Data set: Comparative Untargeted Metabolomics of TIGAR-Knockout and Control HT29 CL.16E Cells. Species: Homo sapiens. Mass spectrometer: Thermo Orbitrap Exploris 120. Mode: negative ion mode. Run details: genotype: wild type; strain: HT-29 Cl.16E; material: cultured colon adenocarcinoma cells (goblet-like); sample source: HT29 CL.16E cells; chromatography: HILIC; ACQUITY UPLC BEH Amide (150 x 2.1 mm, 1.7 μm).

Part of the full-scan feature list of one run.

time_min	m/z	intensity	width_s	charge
4.84	133.0143	7.7e7	6	1
4.87	94.9806	1.6e7	1	-
4.89	267.0722	5.6e6	4	-
4.90	94.9806	1.6e7	4	-
4.93	76.9700	6.6e6	1	-
4.94	378.0971	1.0e7	3	1
4.95	94.9806	1.5e7	1	-
4.95	76.9700	7.4e6	2	-
4.96	94.9806	1.7e7	5	-
5.00	162.9579	6.7e6	65	-
5.00	85.0295	6.4e6	1	1
5.00	129.0193	1.6e7	1	1
5.00	76.9700	7.3e6	4	-
5.00	85.0295	1.2e7	1	1
5.01	173.0092	1.3e7	3	1
5.04	114.0561	1.8e7	3	1
5.05	132.0303	9.3e6	2	1
5.05	175.0360	5.5e6	2	1
5.06	128.0353	2.0e7	1	-
5.07	102.0560	1.8e7	4	1
5.08	315.0811	9.2e6	4	1
5.08	146.0459	1.4e8	3	1
5.08	128.0353	2.7e7	2	1
5.08	306.0766	1.5e7	3	1
5.08	147.0492	7.9e6	3	1
5.09	304.0610	1.3e7	5	-
5.10	168.0278	5.2e6	5	1
5.10	281.0582	6.0e6	2	2
5.10	563.1236	5.2e7	2	1
5.13	337.0348	2.8e7	3	1
5.13	254.9912	5.9e6	2	1
5.14	76.9700	7.9e6	8	-
5.15	182.9641	4.8e7	51	-
5.15	119.0170	6.8e6	29	-
5.15	111.0200	6.1e6	2	1
5.15	606.0742	5.3e8	3	1
5.15	302.5336	3.1e7	3	1
5.15	325.0348	2.9e7	2	1
5.15	94.9806	2.0e7	8	-
5.15	494.0468	6.2e6	3	1
5.15	303.0353	5.4e6	3	2
5.16	628.0561	1.3e7	4	1
5.16	684.0515	8.2e6	3	1
5.17	94.9806	1.9e7	2	-
5.19	305.0450	7.0e6	17	1
5.20	94.9806	1.8e7	1	-
5.21	76.9700	8.1e6	9	-
5.21	94.9806	1.8e7	1	-
5.22	304.0610	1.1e7	7	1
5.22	88.9880	6.2e6	3	-
5.22	563.1237	1.5e7	3	1
5.23	132.0303	1.3e7	3	1
5.24	303.0835	5.5e6	2	1
5.25	96.9696	1.1e7	2	-
5.25	168.9907	8.6e6	2	1
5.25	474.0587	5.8e6	2	1
5.26	566.1233	2.1e7	5	1
5.27	96.9601	6.9e7	1	-
5.27	402.0278	1.0e7	3	1
5.28	96.9601	1.2e8	2	-
5.28	321.0875	1.8e7	3	1
5.28	613.1400	2.2e7	2	1
5.29	94.9806	1.7e7	2	-
5.29	88.0404	1.4e7	2	-
5.29	252.9148	1.0e7	4	-
5.30	174.9374	2.3e7	4	1
5.31	96.9601	1.3e8	1	1
5.31	194.9275	3.2e7	3	-
5.31	88.0404	2.1e7	1	-
5.32	96.9601	1.3e8	2	-
5.32	94.9806	1.5e7	1	-
5.32	353.0766	9.1e6	3	1
5.33	88.0404	2.2e7	2	-
5.33	411.0112	4.9e7	2	1
5.33	377.1131	1.4e7	3	1
5.34	94.9806	1.8e7	2	-
5.34	162.9579	8.2e6	21	-
5.34	313.0443	1.4e8	3	1
5.34	565.0477	1.3e8	2	1
5.34	282.0203	5.5e6	2	1
5.35	627.0957	2.9e7	2	1
5.36	76.9700	8.0e6	7	-
5.36	391.0210	1.2e7	3	1
5.36	609.0815	7.5e6	4	1
5.37	119.0170	7.1e6	14	-
5.37	168.9908	5.4e6	2	1
5.37	94.9806	2.0e7	4	-
5.37	131.0462	7.9e6	4	1
5.38	78.9590	1.8e7	1	-
5.38	130.0510	6.4e6	4	1
5.39	78.9590	3.2e7	1	-
5.39	581.0866	8.3e6	6	1
5.39	88.0404	2.8e7	1	-
5.40	78.9590	4.1e7	1	-
5.40	78.9590	4.1e7	1	-
5.41	88.0404	5.9e7	1	1
5.41	78.9591	4.7e7	1	-
5.41	88.0403	6.3e7	1	1
5.41	192.0179	6.0e6	2	1
5.42	78.9590	5.4e7	1	-
5.42	130.0622	8.6e6	1	1
5.42	552.1338	5.4e6	2	1
5.42	78.9590	6.6e7	1	-
5.42	88.0404	6.2e7	2	1
5.42	96.9696	2.3e7	4	-
5.43	421.0639	4.2e7	3	1
5.43	192.0180	8.3e6	1	1
5.43	763.1696	5.5e6	3	1
5.43	210.0285	4.1e7	4	1
5.43	289.9949	1.2e7	3	1
5.44	78.9591	6.6e7	1	-
5.44	632.1001	1.7e7	2	1
5.45	78.9590	7.1e7	2	-
5.46	354.0606	7.7e7	2	1
5.46	112.0516	6.0e6	1	-
5.46	119.0170	6.2e6	4	-
5.46	131.0462	5.9e6	4	-
5.47	214.0485	1.4e8	1	1
5.47	215.0519	7.6e6	1	-
5.48	76.9700	7.3e6	2	-
5.48	182.9641	4.3e7	65	-
5.49	214.0486	2.1e8	2	1
5.49	94.9806	1.8e7	5	-
5.49	74.0247	7.2e6	4	1
5.50	96.9696	1.7e7	1	-
5.50	609.0816	7.5e6	2	1
5.51	78.9590	2.8e7	1	-
5.51	290.9677	1.4e7	2	1
5.52	96.9696	5.2e7	1	-
5.52	333.0593	4.0e7	3	1
5.53	88.0404	5.7e6	2	-
5.54	96.9696	1.0e8	2	-
5.54	78.9590	6.0e7	2	-
5.54	96.9696	1.1e8	2	-
5.54	610.1129	3.9e7	4	1
5.54	304.5529	1.5e7	3	2
5.54	196.8949	7.8e6	4	-
5.54	88.0404	5.4e6	3	-
5.55	96.9696	1.6e8	2	-
5.55	78.9590	7.5e7	1	-
5.55	176.9265	8.4e6	2	-
5.56	78.9590	8.2e7	2	-
5.58	154.9751	2.1e7	3	1
5.58	338.0665	7.3e6	3	1
5.58	314.9054	5.9e6	7	-
5.59	102.0560	1.4e7	2	1
5.60	78.9590	1.1e8	4	-
5.61	760.0786	4.2e7	3	1
5.61	540.0537	2.0e7	2	1
5.61	662.1019	2.0e7	3	1
5.61	858.0554	1.4e7	3	1
5.61	174.9469	5.4e6	2	-
5.62	78.9591	1.1e8	1	-
5.62	158.9254	1.3e7	7	-
5.62	292.9235	9.1e6	7	-
5.63	96.9696	2.1e8	3	1
5.63	176.9359	9.4e7	7	1
5.63	194.9465	6.5e7	6	1
5.63	78.9590	1.1e8	4	1
5.63	414.8455	9.9e6	6	1
5.64	512.8227	7.1e6	7	1
5.64	174.9470	5.6e6	2	-
5.64	278.9497	5.3e6	7	-
5.64	196.8949	5.3e6	3	-
5.66	337.0825	4.1e7	3	1
5.67	452.0490	1.8e7	3	1
5.67	550.0262	1.1e7	3	1
5.67	354.0718	7.1e7	3	1
5.68	171.0064	6.4e7	3	1
5.68	256.0956	1.8e7	3	1
5.68	318.0960	1.4e7	2	1
5.68	197.0220	7.6e6	2	1
5.68	402.9945	7.1e6	2	1
5.68	579.0270	1.5e8	2	1
5.68	78.9590	5.9e7	2	-
5.68	582.1182	7.0e6	3	1
5.68	242.0799	6.9e6	2	1
5.69	96.9696	8.0e7	1	-
5.69	168.0431	6.7e6	4	1
5.69	94.9806	1.2e7	10	-
5.70	96.9696	7.4e7	1	-
5.71	184.9612	1.4e7	12	-
5.71	96.9696	7.1e7	1	-
5.71	78.9590	4.8e7	3	-
5.73	96.9696	6.9e7	1	-
5.73	94.9806	1.4e7	3	-
5.73	76.9700	5.6e6	3	-
5.74	96.9696	6.3e7	2	-
5.75	196.8949	1.1e7	11	-
5.76	78.9590	3.7e7	2	-
5.76	426.0217	2.3e7	4	1
5.79	94.9806	1.5e7	3	-
5.81	94.9806	1.6e7	3	-
5.82	78.9590	3.0e7	1	-
5.82	273.0018	5.3e6	2	1
5.82	259.0225	2.0e7	3	1
5.83	96.9696	5.6e7	5	-
5.83	179.0561	4.7e7	3	1
5.83	78.9590	2.8e7	1	-
5.83	161.0456	6.3e6	3	1
